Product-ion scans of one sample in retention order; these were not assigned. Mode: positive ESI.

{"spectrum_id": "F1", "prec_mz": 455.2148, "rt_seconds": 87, "peaks": [[86.0946, 184], [110.0697, 187], [116.0733, 178], [148.0605, 149], [203.1046, 146], [211.1061, 292], [215.1375, 596], [223.1552, 190], [228.1341, 159], [229.1551, 1000], [231.1683, 508], [244.1261, 189], [250.1199, 296], [251.1503, 184], [261.1290, 180], [341.2090, 164], [365.1003, 147], [453.1848, 178]]}

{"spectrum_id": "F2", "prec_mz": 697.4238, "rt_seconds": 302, "peaks": [[86.1004, 236], [124.0802, 203], [146.0909, 160], [213.1270, 155], [229.1552, 346], [244.1284, 203], [285.8488, 186], [292.1617, 157], [295.6891, 169], [322.2112, 172], [355.2316, 179], [380.1776, 157], [473.2783, 1000], [474.2761, 341], [488.0390, 191], [516.8034, 157], [694.3361, 165], [697.4335, 267]]}

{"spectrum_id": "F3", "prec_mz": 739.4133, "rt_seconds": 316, "peaks": [[123.1175, 175], [130.9975, 180], [151.0047, 204], [171.1460, 175], [211.1435, 288], [229.1556, 1000], [229.1890, 212], [273.1338, 558], [274.1253, 180], [301.1283, 796], [305.1300, 341], [398.1812, 595], [399.1836, 196], [425.2124, 193], [439.2859, 328], [483.2674, 291], [555.3457, 182], [559.1089, 209]]}

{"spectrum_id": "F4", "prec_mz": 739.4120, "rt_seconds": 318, "peaks": [[173.1283, 141], [183.1472, 304], [199.1151, 128], [211.1423, 248], [229.1533, 1000], [230.1553, 238], [236.1363, 203], [273.1361, 337], [301.1303, 599], [302.1367, 209], [333.1360, 128], [398.1849, 326], [401.8911, 130], [417.1169, 132], [419.2512, 130], [428.2539, 155], [575.1100, 147], [639.3483, 134]]}

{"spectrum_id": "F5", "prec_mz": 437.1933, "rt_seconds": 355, "peaks": [[119.0945, 88], [122.0786, 88], [129.8306, 83], [130.9997, 94], [151.0096, 100], [181.0856, 104], [206.1219, 102], [208.1705, 105], [237.0197, 93], [240.0378, 123], [243.1400, 100], [244.1081, 93], [268.9975, 89], [313.0882, 88], [377.3035, 88], [405.8903, 93], [421.0767, 85], [437.1937, 1000]]}

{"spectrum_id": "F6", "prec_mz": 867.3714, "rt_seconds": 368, "peaks": [[199.1236, 11], [336.8061, 10], [363.9919, 10], [416.2108, 17], [437.1925, 134], [437.2637, 15], [438.1923, 67], [453.1660, 1000], [454.1689, 292], [454.2317, 19], [455.1664, 100], [456.1707, 15]]}

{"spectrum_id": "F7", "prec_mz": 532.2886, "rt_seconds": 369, "peaks": [[100.0764, 15], [107.0044, 17], [118.0831, 25], [119.0850, 41], [135.0001, 16], [202.9772, 16], [217.8487, 16], [232.0390, 21], [240.9039, 16], [285.1873, 19], [365.0084, 19], [415.2268, 18], [421.1213, 17], [437.1933, 1000], [438.1954, 385], [439.1981, 124], [439.2874, 25], [440.1943, 20]]}

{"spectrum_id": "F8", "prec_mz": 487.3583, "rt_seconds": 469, "peaks": [[124.1074, 78], [167.0202, 80], [202.1169, 103], [207.0930, 90], [210.9557, 122], [215.0640, 105], [243.2852, 76], [248.1620, 88], [277.1337, 90], [283.2531, 105], [284.2577, 76], [306.0121, 103], [325.9397, 120], [329.9356, 91], [342.9120, 117], [349.1689, 91], [389.7291, 85], [487.3559, 1000]]}

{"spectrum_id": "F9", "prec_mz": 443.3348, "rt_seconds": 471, "peaks": [[84.0838, 172], [96.0847, 138], [98.0728, 112], [109.0976, 131], [124.9684, 122], [176.0385, 131], [245.1340, 122], [280.9963, 115], [283.2610, 372], [284.2692, 246], [291.2147, 146], [293.9895, 155], [300.2912, 148], [341.3191, 136], [342.3128, 148], [384.3639, 115], [441.7617, 138], [443.3336, 1000]]}

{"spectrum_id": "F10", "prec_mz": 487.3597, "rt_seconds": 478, "peaks": [[108.0433, 199], [137.0706, 182], [158.9981, 196], [172.9713, 146], [176.0649, 190], [177.0607, 158], [181.0294, 155], [196.1422, 143], [261.0269, 205], [293.1346, 137], [363.2385, 149], [398.2647, 137], [401.3094, 152], [413.1919, 161], [449.2809, 146], [455.6788, 161], [485.4431, 179], [487.3583, 1000]]}

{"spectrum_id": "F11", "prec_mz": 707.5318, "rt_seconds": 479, "peaks": [[124.9972, 109], [134.0893, 126], [179.1779, 121], [180.9464, 115], [183.2077, 119], [270.2769, 130], [285.2443, 219], [324.3306, 115], [394.0309, 130], [444.7457, 150], [508.3424, 140], [548.5043, 172], [549.0576, 113], [550.5145, 119], [566.5132, 1000], [567.5175, 358], [568.5155, 342], [589.9833, 126]]}

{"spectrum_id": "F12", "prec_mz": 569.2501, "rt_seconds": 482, "peaks": [[97.1006, 115], [102.0897, 155], [133.0851, 221], [219.1178, 148], [230.1127, 139], [251.1681, 115], [263.1280, 148], [291.1871, 166], [302.0536, 143], [357.1486, 115], [376.2224, 170], [377.3260, 166], [417.2461, 192], [434.0402, 110], [482.1847, 113], [531.3016, 121], [553.4349, 115], [569.2488, 1000]]}

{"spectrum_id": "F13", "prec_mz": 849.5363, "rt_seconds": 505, "peaks": [[106.0462, 160], [135.0001, 100], [176.0621, 150], [192.9479, 95], [263.1411, 107], [274.9805, 93], [300.2635, 109], [336.1577, 121], [453.1148, 102], [481.2558, 95], [488.5531, 102], [511.7185, 104], [519.2596, 1000], [520.2618, 292], [521.2726, 172], [523.3682, 102], [538.1331, 104], [847.4980, 99]]}

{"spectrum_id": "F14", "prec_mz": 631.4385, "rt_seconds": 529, "peaks": [[115.0360, 86], [115.0765, 90], [137.0638, 78], [177.0767, 74], [244.2883, 80], [268.2677, 77], [283.2872, 78], [284.2725, 83], [292.1213, 81], [307.1614, 84], [326.2276, 88], [379.1749, 68], [395.1962, 81], [396.3550, 101], [443.2633, 75], [629.4263, 86], [629.5792, 90], [631.4376, 1000]]}

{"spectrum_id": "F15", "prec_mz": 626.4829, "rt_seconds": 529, "peaks": [[115.0743, 133], [135.0025, 124], [147.1070, 148], [233.1762, 126], [283.2632, 1000], [284.2693, 212], [296.9865, 129], [297.8985, 121], [300.8049, 143], [339.2899, 131], [350.2180, 155], [353.3388, 126], [355.3333, 133], [358.7855, 145], [369.3580, 141], [405.3779, 131], [422.1422, 188], [610.7281, 121]]}

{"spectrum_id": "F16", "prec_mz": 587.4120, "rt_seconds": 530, "peaks": [[86.0935, 65], [135.0116, 67], [196.1448, 63], [221.1176, 73], [235.1196, 54], [281.1494, 59], [290.1468, 61], [345.1393, 54], [346.8921, 56], [419.2140, 56], [431.2866, 48], [458.7517, 75], [459.2415, 60], [462.6602, 79], [479.0471, 60], [545.2210, 54], [585.3759, 59], [587.4116, 1000]]}

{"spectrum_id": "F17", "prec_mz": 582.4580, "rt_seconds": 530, "peaks": [[107.1071, 148], [133.0867, 119], [161.8355, 143], [175.1453, 176], [177.1161, 192], [203.0961, 126], [242.9320, 143], [274.9606, 141], [278.9205, 126], [280.1303, 178], [283.2628, 1000], [284.2668, 473], [344.7849, 115], [427.0981, 124], [429.2207, 152], [436.2507, 136], [489.8984, 162], [579.5179, 117]]}

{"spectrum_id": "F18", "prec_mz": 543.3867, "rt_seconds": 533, "peaks": [[87.0424, 50], [121.0636, 54], [135.0070, 53], [163.1506, 58], [184.8932, 51], [191.1049, 49], [196.1421, 60], [202.1029, 49], [215.0788, 51], [256.2614, 95], [284.2930, 62], [311.2950, 55], [385.3113, 65], [438.8540, 50], [540.5309, 96], [541.3105, 71], [541.5347, 105], [543.3842, 1000]]}

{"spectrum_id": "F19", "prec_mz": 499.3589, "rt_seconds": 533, "peaks": [[130.0729, 48], [151.1218, 55], [164.9152, 44], [192.1011, 49], [243.1135, 43], [246.2681, 61], [252.0260, 52], [267.1680, 54], [284.2580, 44], [288.0816, 47], [293.1548, 46], [331.1793, 47], [387.2218, 58], [422.3091, 48], [484.9348, 70], [496.3392, 41], [497.2940, 41], [499.3593, 1000]]}

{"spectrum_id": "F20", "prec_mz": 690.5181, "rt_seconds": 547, "peaks": [[99.0832, 210], [109.1037, 216], [117.0881, 341], [157.8145, 234], [184.0757, 263], [184.8878, 216], [280.2967, 198], [297.2430, 207], [298.2755, 201], [299.2642, 240], [311.2567, 270], [313.2722, 380], [327.2892, 449], [422.2803, 204], [549.4863, 1000], [550.4906, 210], [686.4340, 210], [687.4424, 500]]}

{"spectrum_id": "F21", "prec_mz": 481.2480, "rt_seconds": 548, "peaks": [[109.1040, 80], [146.9118, 80], [177.0847, 82], [184.8893, 75], [185.1558, 80], [228.2367, 79], [235.0591, 103], [272.1466, 91], [276.0731, 86], [293.0803, 65], [320.1985, 72], [369.0473, 75], [425.1822, 214], [426.0232, 96], [426.1840, 122], [441.2942, 70], [479.5093, 63], [481.2487, 1000]]}

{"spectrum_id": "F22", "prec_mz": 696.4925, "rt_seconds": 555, "peaks": [[120.9672, 110], [157.1024, 110], [164.0076, 222], [176.0935, 119], [215.1455, 107], [251.2467, 113], [299.2511, 118], [325.2721, 1000], [339.2869, 122], [376.2625, 164], [448.2739, 113], [509.4498, 104], [533.4876, 112], [559.5090, 215], [560.5109, 109], [653.4470, 319], [693.5182, 170], [696.4932, 551]]}

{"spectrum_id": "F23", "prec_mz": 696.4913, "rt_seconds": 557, "peaks": [[95.0831, 94], [120.9677, 133], [153.1241, 92], [164.0065, 225], [242.2909, 113], [252.1299, 92], [319.0107, 92], [325.2722, 1000], [376.2545, 179], [385.2342, 104], [523.4722, 90], [533.4904, 127], [553.4839, 98], [559.5198, 97], [653.4535, 189], [654.4705, 108], [693.2709, 92], [696.4949, 177]]}

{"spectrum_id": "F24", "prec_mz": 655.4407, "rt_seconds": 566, "peaks": [[83.0642, 116], [87.0441, 143], [118.0876, 155], [148.9885, 114], [158.0143, 104], [172.9998, 104], [175.1453, 120], [251.1240, 122], [253.1347, 137], [294.2789, 106], [295.1389, 120], [489.2648, 110], [495.2500, 110], [512.4243, 118], [523.4633, 118], [551.9535, 135], [631.4000, 120], [655.4358, 1000]]}

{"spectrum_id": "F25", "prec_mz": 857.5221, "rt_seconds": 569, "peaks": [[81.0330, 116], [117.0959, 136], [193.1078, 156], [206.0929, 202], [234.0927, 215], [235.1011, 136], [258.2153, 114], [274.2784, 173], [287.6832, 143], [317.1634, 164], [524.3730, 121], [535.4518, 114], [537.3671, 121], [715.9889, 138], [718.4892, 206], [740.5477, 121], [833.9617, 118], [857.5187, 1000]]}

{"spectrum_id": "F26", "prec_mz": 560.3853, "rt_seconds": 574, "peaks": [[203.8647, 90], [229.1441, 83], [291.0750, 86], [292.0838, 94], [311.2929, 99], [347.1426, 484], [348.1635, 83], [396.2162, 103], [403.2028, 1000], [404.2049, 240], [405.2188, 83], [418.3316, 86], [428.2702, 84], [449.7108, 87], [459.2661, 648], [460.2664, 346], [515.3295, 324], [516.3287, 188]]}

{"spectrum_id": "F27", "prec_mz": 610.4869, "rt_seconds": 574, "peaks": [[75.0390, 57], [95.0838, 70], [96.0906, 74], [133.0828, 60], [153.1251, 65], [177.1110, 64], [208.0356, 66], [214.1878, 61], [254.1609, 68], [271.2256, 78], [311.2924, 1000], [312.3018, 239], [313.3040, 93], [346.9887, 62], [378.3467, 68], [381.8969, 60], [404.7535, 61], [595.4816, 70]]}

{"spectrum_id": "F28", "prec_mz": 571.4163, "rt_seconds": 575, "peaks": [[81.0725, 40], [133.8615, 31], [178.1098, 31], [184.8867, 41], [232.8816, 32], [259.1609, 31], [304.9910, 31], [305.1681, 35], [311.2896, 50], [313.2946, 66], [363.2687, 32], [385.2569, 34], [442.7985, 33], [491.1360, 35], [511.4129, 32], [568.3884, 46], [569.4125, 51], [571.4178, 1000]]}

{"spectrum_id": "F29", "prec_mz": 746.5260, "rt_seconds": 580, "peaks": [[117.0913, 258], [175.1321, 193], [184.0735, 425], [233.1741, 131], [234.1793, 153], [244.1598, 147], [285.2387, 147], [291.2690, 142], [313.2723, 229], [322.2739, 220], [325.2746, 1000], [326.2772, 177], [327.2538, 142], [327.2775, 213], [339.2846, 178], [744.4935, 172], [744.5056, 171], [744.5964, 191]]}

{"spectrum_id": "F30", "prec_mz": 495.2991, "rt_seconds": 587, "peaks": [[89.0588, 81], [133.1012, 80], [162.0430, 77], [181.9479, 80], [189.1041, 75], [249.1120, 106], [270.3357, 84], [283.8157, 84], [284.8012, 84], [287.7948, 98], [307.1506, 75], [324.1443, 88], [356.3379, 83], [453.4915, 78], [493.2233, 84], [493.4321, 103], [493.5381, 114], [495.3012, 1000]]}

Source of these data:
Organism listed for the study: Homo sapiens
Acquired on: maXis
Preparation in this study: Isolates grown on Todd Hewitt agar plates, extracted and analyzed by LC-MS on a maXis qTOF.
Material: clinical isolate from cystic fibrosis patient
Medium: Todd Hewitt agar
Data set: CF Strains Todd Hewitt Agar
